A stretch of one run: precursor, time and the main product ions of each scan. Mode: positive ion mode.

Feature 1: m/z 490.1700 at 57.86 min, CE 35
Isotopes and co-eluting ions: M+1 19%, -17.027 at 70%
[472.1212,"100";471.4063,"90";449.4524,"43";309.2086,"41";444.3243,"39";458.9037,"26";321.0016,"25";433.1239,"25";454.2862,"24";461.3520,"21";462.2929,"20";231.1450,"19";271.3303,"19";327.3892,"18";353.0883,"18";235.0538,"16";349.3167,"16";473.0423,"16";260.9888,"16";386.0201,"15";453.3649,"15";463.3537,"15";272.2667,"15";446.5042,"14";228.0594,"14";210.9043,"14";425.2807,"13";373.0913,"12";428.4466,"12";413.1744,"12";233.8951,"12";305.1031,"11";419.3758,"10";383.2320,"10";380.2917,"10";356.0862,"9"]

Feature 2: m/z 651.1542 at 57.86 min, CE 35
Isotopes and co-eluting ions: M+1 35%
[271.0890,"100";519.1940,"63";565.1929,"6";433.1455,"5";475.2634,"3";403.2664,"2"]

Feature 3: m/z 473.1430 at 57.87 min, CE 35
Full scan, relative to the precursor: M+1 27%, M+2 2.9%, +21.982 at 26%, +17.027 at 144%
[455.3047,"100";146.9181,"27";335.3455,"19";441.4066,"17";409.3949,"14";308.7967,"14";437.2901,"12";454.0941,"11";429.3206,"11";431.8353,"9";329.0189,"9";385.2058,"8";311.1616,"7";368.0939,"7";374.7119,"7";305.2480,"6";369.2498,"6";427.1932,"6";225.1225,"5";165.1460,"5";448.5056,"5";290.0450,"5";341.3739,"5";275.0369,"5";391.2793,"5";411.1356,"5";445.3499,"5";271.0906,"5";353.2804,"5";308.0184,"5";410.2288,"5";438.3181,"5";397.9478,"5";444.3618,"4";436.2747,"4";291.3245,"4"]

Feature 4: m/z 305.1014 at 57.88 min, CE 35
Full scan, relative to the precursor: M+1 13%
[203.0080,"100"]

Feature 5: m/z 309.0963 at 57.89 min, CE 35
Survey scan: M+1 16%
[146.9561,"100";291.2188,"28";205.9600,"3";281.1931,"3";165.0431,"2";205.1609,"2";273.1276,"2"]

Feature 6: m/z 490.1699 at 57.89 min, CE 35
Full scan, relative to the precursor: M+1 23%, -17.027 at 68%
[472.3163,"100";471.3350,"93";445.7617,"41";292.8919,"30";444.4933,"27";390.4622,"26";391.9949,"25";481.3064,"22";352.2500,"20";366.6865,"20";462.2305,"19";409.4120,"19";333.3394,"19";271.2831,"18";429.2573,"18";325.3091,"17";405.3740,"17";225.0306,"16";452.6725,"16";327.0453,"15";404.1801,"15";400.8648,"14";194.9059,"14";169.1206,"14";285.2628,"14";454.3717,"14";358.3453,"13";302.2740,"12";394.2148,"12";350.6854,"12";423.2582,"11";252.9770,"11";436.3923,"11";172.1276,"10";241.0817,"10";476.2524,"10"]

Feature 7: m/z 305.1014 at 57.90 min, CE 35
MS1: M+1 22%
[203.0053,"100"]

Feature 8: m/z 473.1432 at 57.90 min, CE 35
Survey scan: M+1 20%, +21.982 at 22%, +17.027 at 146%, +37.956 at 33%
[455.3331,"100";309.0105,"38";147.0758,"22";343.1558,"14";419.1902,"13";428.0773,"12";431.2190,"12";426.9598,"11";437.1693,"11";385.1201,"10";298.3680,"10";463.6930,"9";165.0019,"9";443.2504,"9";453.7585,"9";462.1939,"8";399.1999,"7";339.2733,"7";441.1516,"7";429.1559,"7";432.2757,"6";344.9968,"6";246.9871,"5";323.2505,"5";332.3786,"5";355.3011,"5";456.3983,"5";311.2239,"5";396.3911,"5";395.3120,"5";401.2075,"4";301.1511,"4";289.1885,"4";285.2900,"4";381.3753,"4";177.1678,"4"]

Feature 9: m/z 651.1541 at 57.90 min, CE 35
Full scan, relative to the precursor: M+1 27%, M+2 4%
[271.0863,"100";519.1453,"64";565.1900,"6";433.1805,"5";475.2652,"3";633.3309,"2";403.2184,"2"]

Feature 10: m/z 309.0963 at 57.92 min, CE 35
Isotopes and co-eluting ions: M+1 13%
[147.0687,"100";291.1488,"28";206.0745,"3";263.0822,"3";273.1696,"2";213.0411,"2";205.0974,"2";164.9027,"2"]

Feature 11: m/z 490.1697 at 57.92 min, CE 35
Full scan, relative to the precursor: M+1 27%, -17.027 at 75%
[471.5000,"100";472.4207,"38";473.4713,"27";481.1340,"21";459.9966,"21";427.1778,"19";453.4378,"19";404.1210,"17";447.3063,"16";444.4134,"15";252.2074,"15";375.8476,"15";480.5314,"14";341.1971,"14";370.1873,"13";423.3229,"12";308.1888,"12";271.8383,"12";406.3151,"11";428.9729,"11";446.4143,"10";349.3202,"10";418.3095,"10";343.2880,"10";445.7345,"9";303.0714,"9";327.2291,"9";357.4422,"9";241.2922,"8";273.2346,"8";339.1935,"6";223.1509,"6";461.2982,"6";378.3723,"6";426.0152,"6";225.1905,"5"]

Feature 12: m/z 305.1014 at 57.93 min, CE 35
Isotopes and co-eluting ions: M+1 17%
[203.0104,"100"]

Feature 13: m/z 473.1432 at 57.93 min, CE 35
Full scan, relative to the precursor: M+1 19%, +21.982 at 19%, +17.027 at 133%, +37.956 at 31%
[455.3870,"100";309.1598,"49";454.2995,"35";147.0858,"23";431.2945,"15";308.2452,"14";427.1883,"11";247.0318,"11";429.3435,"11";441.3004,"10";372.2193,"8";313.3069,"7";409.1955,"7";432.0716,"7";439.4206,"6";351.3390,"6";445.5002,"6";437.4176,"6";352.1186,"5";389.4156,"5";440.3393,"5";278.1582,"5";391.3614,"5";413.3322,"5";446.4716,"5";293.3256,"5";263.2724,"4";373.2990,"4";177.8906,"4";355.1179,"4";335.0538,"4";216.1684,"4";377.9837,"4";383.2723,"4";443.3564,"3";151.1385,"3"]

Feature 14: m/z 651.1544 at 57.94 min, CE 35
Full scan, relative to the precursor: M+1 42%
[271.1235,"100";519.2227,"62";565.1706,"6";433.2146,"5";633.3035,"3";475.2866,"3";403.1648,"3"]

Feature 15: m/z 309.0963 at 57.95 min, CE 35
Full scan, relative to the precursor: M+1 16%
[146.9414,"100";291.1111,"27";273.2410,"3";164.9794,"2";281.0485,"2"]

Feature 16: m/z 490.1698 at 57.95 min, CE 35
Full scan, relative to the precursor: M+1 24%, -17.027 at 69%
[471.5517,"100";472.4752,"75";327.1637,"47";225.2337,"27";474.0929,"25";453.3934,"23";447.5266,"23";376.3597,"20";308.7468,"20";328.2260,"17";419.1649,"16";150.0854,"16";457.1240,"15";463.4037,"15";403.3692,"14";481.4439,"13";473.4024,"13";427.3034,"12";444.1092,"12";399.3984,"11";428.4907,"11";426.3976,"11";267.1772,"10";386.2541,"10";433.2646,"10";275.0749,"9";271.3100,"9";445.2800,"9";258.2244,"8";343.9224,"8";418.2541,"7";183.8446,"7";407.3519,"7";407.9858,"7";465.2765,"7";324.7414,"6"]

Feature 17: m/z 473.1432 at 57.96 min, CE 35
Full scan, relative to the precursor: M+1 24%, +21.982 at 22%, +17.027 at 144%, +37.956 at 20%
[455.0167,"100";309.1209,"94";146.8816,"34";436.8936,"28";247.2855,"22";428.1803,"11";411.5015,"11";429.3250,"10";305.1032,"10";427.3609,"9";444.8130,"9";448.9726,"9";432.3228,"8";443.4033,"8";291.2804,"8";335.0635,"6";370.7664,"6";317.1480,"6";451.2854,"6";295.8840,"6";311.2746,"5";371.4150,"5";337.1463,"5";455.7979,"5";340.9402,"5";393.3127,"5";440.0346,"5";373.2043,"5";319.0409,"5";241.9734,"5";426.1981,"4";377.2861,"4";399.4006,"4";279.1089,"4";331.3390,"4";425.0274,"4"]

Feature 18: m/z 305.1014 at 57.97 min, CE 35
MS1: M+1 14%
[203.0049,"100"]

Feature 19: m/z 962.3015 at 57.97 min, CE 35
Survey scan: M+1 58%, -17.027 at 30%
[519.1927,"100";271.2610,"49";943.2742,"34";946.9006,"26";725.5115,"18";407.2328,"17";828.5577,"15";654.4282,"15";699.5713,"15";781.6497,"15";757.5972,"15";925.6478,"13";889.4792,"12";830.3842,"12";581.2571,"12";800.1925,"12";627.4088,"11";452.9606,"11";899.4664,"10";683.6564,"10";930.4816,"9";635.4440,"9";309.1524,"9";543.4951,"9";845.4667,"8";782.6990,"8";784.4503,"7";795.4938,"7";575.2855,"7";803.2958,"7";349.9391,"7";714.3629,"6";320.2770,"6";796.4190,"6";434.2023,"6";849.7669,"5"]

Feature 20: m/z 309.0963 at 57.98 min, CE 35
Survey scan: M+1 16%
[146.9701,"100";291.1579,"29";165.0164,"3";273.1375,"3";205.0906,"2";281.1925,"2"]

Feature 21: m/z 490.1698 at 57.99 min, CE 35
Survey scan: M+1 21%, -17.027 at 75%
[472.2422,"100";471.2043,"58";447.2467,"39";453.3031,"32";309.1102,"28";409.2919,"28";363.2659,"23";381.7943,"20";445.4654,"19";242.1217,"16";462.2148,"15";456.0190,"14";432.2613,"14";225.0946,"13";386.3608,"13";426.8705,"12";436.4871,"11";299.0391,"11";346.2306,"10";152.8853,"10";251.1318,"10";448.3139,"10";408.2026,"9";405.4801,"9";291.3331,"8";376.2942,"8";461.0085,"8";233.1599,"8";351.2650,"7";446.4587,"7";349.0605,"7";354.3767,"7";441.3522,"7";443.3219,"7";237.2477,"6";271.0939,"6"]

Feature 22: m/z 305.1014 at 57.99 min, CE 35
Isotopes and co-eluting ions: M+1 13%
[202.9998,"100"]

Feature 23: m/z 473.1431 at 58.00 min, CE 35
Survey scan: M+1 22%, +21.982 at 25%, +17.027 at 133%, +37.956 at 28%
[455.3193,"100";309.2173,"47";454.5435,"37";437.3789,"29";147.0310,"28";464.1898,"26";431.7014,"23";429.4463,"22";247.1670,"20";427.3022,"20";441.2419,"15";413.4037,"13";440.2742,"11";335.2968,"11";409.7844,"10";463.2273,"10";341.0545,"8";389.1995,"7";445.3859,"7";231.0357,"6";390.8311,"6";385.0760,"6";267.3194,"6";447.8543,"5";297.2074,"5";435.3066,"5";351.3055,"5";213.2263,"5";266.1937,"5";177.1447,"5";290.9124,"5";350.3168,"5";428.1793,"5";426.2437,"5";359.2883,"5";313.3044,"4"]

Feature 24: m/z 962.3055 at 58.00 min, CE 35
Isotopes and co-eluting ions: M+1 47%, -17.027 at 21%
[519.2137,"100";943.5003,"54";932.1799,"39";799.4404,"32";897.6231,"29";929.5829,"15";372.0149,"14";407.0259,"13";653.3113,"13";806.4487,"12";481.3637,"11";781.5932,"10";873.6447,"10";918.5056,"10";529.9441,"9";829.9509,"9";769.8943,"9";881.2896,"9";777.4968,"8";827.4921,"8";460.4327,"8";550.2640,"8";889.1368,"8";377.3124,"8";335.1886,"8";797.3392,"8";271.0742,"8";899.3731,"7";386.0442,"7";382.9285,"7";907.8218,"7";303.2562,"7";593.7065,"7";589.3348,"7";272.0711,"6";651.6891,"6"]

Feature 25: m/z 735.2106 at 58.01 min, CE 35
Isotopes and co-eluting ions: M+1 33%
[271.0993,"100";519.1592,"56";649.1805,"7";487.3145,"5";433.1736,"4";475.2100,"3";717.0622,"2"]

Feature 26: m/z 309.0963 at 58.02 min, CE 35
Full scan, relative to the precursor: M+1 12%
[146.9095,"100";291.2456,"33";290.3275,"4";273.0843,"4";165.0917,"3";281.0703,"3";203.0228,"3";213.2075,"3";206.0092,"3"]

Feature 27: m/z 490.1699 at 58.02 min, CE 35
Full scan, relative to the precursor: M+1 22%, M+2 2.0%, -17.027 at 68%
[471.7332,"100";445.4273,"98";447.2430,"96";435.3435,"84";327.1266,"82";462.2611,"81";308.9688,"63";458.8140,"57";431.3846,"54";470.6563,"52";258.9634,"48";427.1667,"47";481.9468,"47";400.2222,"43";454.2230,"41";384.1129,"41";149.9838,"39";443.7659,"39";409.2315,"39";183.0100,"33";332.0550,"32";459.5539,"31";318.1193,"31";323.2337,"31";453.5040,"29";441.0688,"29";426.3834,"28";403.3191,"28";305.2266,"26";272.0143,"26";339.2388,"25";393.3951,"25";152.9742,"25";476.1084,"25";165.1423,"24";181.1857,"23"]

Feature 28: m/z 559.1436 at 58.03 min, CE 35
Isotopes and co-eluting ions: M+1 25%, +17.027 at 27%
[541.2066,"100";540.1214,"45";523.3954,"33";395.1410,"29";547.4681,"28";394.4870,"28";377.4426,"25";517.8668,"24";474.8686,"23";423.0085,"21";531.6516,"21";486.5300,"21";448.9657,"18";496.7296,"17";487.3062,"16";361.1967,"15";527.2940,"15";419.2344,"15";255.0919,"15";396.0660,"14";442.3981,"13";529.8686,"12";513.4694,"12";515.2360,"11";378.3201,"11";495.4150,"11";420.3181,"10";514.6118,"10";508.0401,"10";360.2258,"10";499.3051,"9";316.1328,"9";461.4052,"9";477.3873,"9";298.0854,"8";468.3646,"8"]

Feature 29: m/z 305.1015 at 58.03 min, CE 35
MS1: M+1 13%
[203.0138,"100"]

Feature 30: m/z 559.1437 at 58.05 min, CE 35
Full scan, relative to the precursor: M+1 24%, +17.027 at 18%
[394.7391,"100";540.4218,"84";541.3615,"71";513.1351,"36";523.2011,"35";515.2736,"33";395.4142,"32";486.5450,"25";231.2010,"23";543.3151,"22";376.7773,"22";467.7248,"20";293.3572,"19";477.4880,"18";426.1718,"17";478.4108,"17";550.7159,"15";310.7876,"14";550.0417,"13";519.6569,"13";469.0224,"13";497.3583,"12";175.0271,"12";346.7273,"11";532.2011,"11";544.3940,"11";514.1789,"11";505.3167,"11";379.3429,"10";437.3212,"10";545.5471,"10";203.0540,"9";448.3205,"9";349.3992,"9";487.3030,"9";459.3558,"9"]

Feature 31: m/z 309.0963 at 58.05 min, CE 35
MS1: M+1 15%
[146.9679,"100";291.2585,"32";273.1998,"4";165.0690,"4";281.1049,"3";206.1278,"3";203.0576,"3";213.1112,"2";263.0834,"2"]

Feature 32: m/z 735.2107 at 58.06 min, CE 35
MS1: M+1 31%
[271.1113,"100";519.1852,"58";520.1565,"12";272.1216,"11";649.1569,"8";487.2231,"5";433.0939,"4";475.1855,"4";717.1669,"2"]

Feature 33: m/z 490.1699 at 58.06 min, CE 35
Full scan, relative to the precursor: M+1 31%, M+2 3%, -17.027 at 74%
[472.2259,"100";471.3014,"86";447.3899,"37";401.8484,"31";483.4041,"29";445.2857,"29";468.1110,"24";412.2971,"20";448.8699,"19";249.0319,"17";309.3832,"16";230.0819,"15";455.1785,"13";481.3283,"12";460.0947,"11";426.1345,"11";476.0762,"10";328.9274,"9";359.3882,"9";327.2549,"9";409.2219,"9";430.3094,"9";288.8104,"8";446.1339,"8";461.2263,"8";453.5127,"8";387.9893,"8";312.1986,"8";271.1407,"7";435.4646,"7";269.2299,"7";369.2028,"7";325.2979,"7";373.3847,"6";267.2699,"6";385.2767,"6"]

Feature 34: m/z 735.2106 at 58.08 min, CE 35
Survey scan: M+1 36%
[271.1631,"100";519.1425,"55";649.2661,"7";433.0987,"6";487.2856,"5";475.2606,"3";717.2529,"3";501.2418,"3";313.1848,"2"]

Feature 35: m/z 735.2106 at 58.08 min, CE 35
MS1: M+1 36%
[271.0960,"100";519.1656,"61";272.0963,"8";649.2147,"8";520.1827,"8";487.2340,"5";433.1108,"4";475.1755,"3";501.1824,"2"]

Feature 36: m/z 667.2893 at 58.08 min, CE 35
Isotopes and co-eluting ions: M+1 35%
[635.3255,"100";634.4729,"25";509.2205,"18";451.1725,"16";617.4182,"14";477.1718,"9";495.1062,"9";631.3716,"8";649.2310,"5";599.3347,"5";403.1818,"4";591.4308,"4";648.2703,"4";508.4560,"3";607.3806,"3";616.4772,"3";301.1874,"2";494.3738,"2";517.2214,"2"]

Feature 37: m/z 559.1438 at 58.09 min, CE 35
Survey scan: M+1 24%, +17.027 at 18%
[541.2998,"100";395.1331,"44";540.2150,"23";549.6931,"15";526.7921,"14";436.8284,"13";545.2057,"13";376.9987,"12";531.3251,"12";522.4326,"10";512.0746,"10";529.4547,"9";471.2497,"9";379.2354,"9";238.2239,"9";231.0649,"8";542.2590,"8";361.2493,"8";403.3648,"8";271.0890,"8";508.0128,"7";359.4070,"7";473.1948,"7";513.3703,"6";396.0264,"6";544.3041,"6";515.4829,"6";523.3749,"6";333.2668,"6";501.6009,"6";411.3264,"6";497.2950,"5";272.8134,"5";461.4750,"5";525.4451,"5";556.1418,"5"]

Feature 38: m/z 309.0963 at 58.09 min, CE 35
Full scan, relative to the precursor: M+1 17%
[146.9294,"100";291.1127,"44";273.1044,"5";213.1302,"5";281.2696,"5";299.8517,"4";206.0591,"3";165.0410,"3";203.0662,"3";263.0958,"3";249.1808,"2";252.2222,"2"]

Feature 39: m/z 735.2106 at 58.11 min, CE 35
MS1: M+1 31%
[271.0812,"100";519.1408,"53";649.2244,"8";433.1775,"5";487.2494,"4";475.1924,"3"]

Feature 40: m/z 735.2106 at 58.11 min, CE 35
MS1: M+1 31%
[271.0981,"100";519.1425,"55";272.1690,"19";520.2516,"17";649.1199,"8";487.2719,"5";433.1081,"4";475.1161,"3";650.2903,"3"]

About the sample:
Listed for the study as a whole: Petroselinum crispum, blank sample
Acquired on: LTQ-FT (Thermo Fisher Scientific)
Run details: organism: Petroselinum crispum; cultivar: Paramount; tissue: shoot; treatment: cultivation shelf grown, 15N labeled
Dataset: LC-MS analysis of parsley
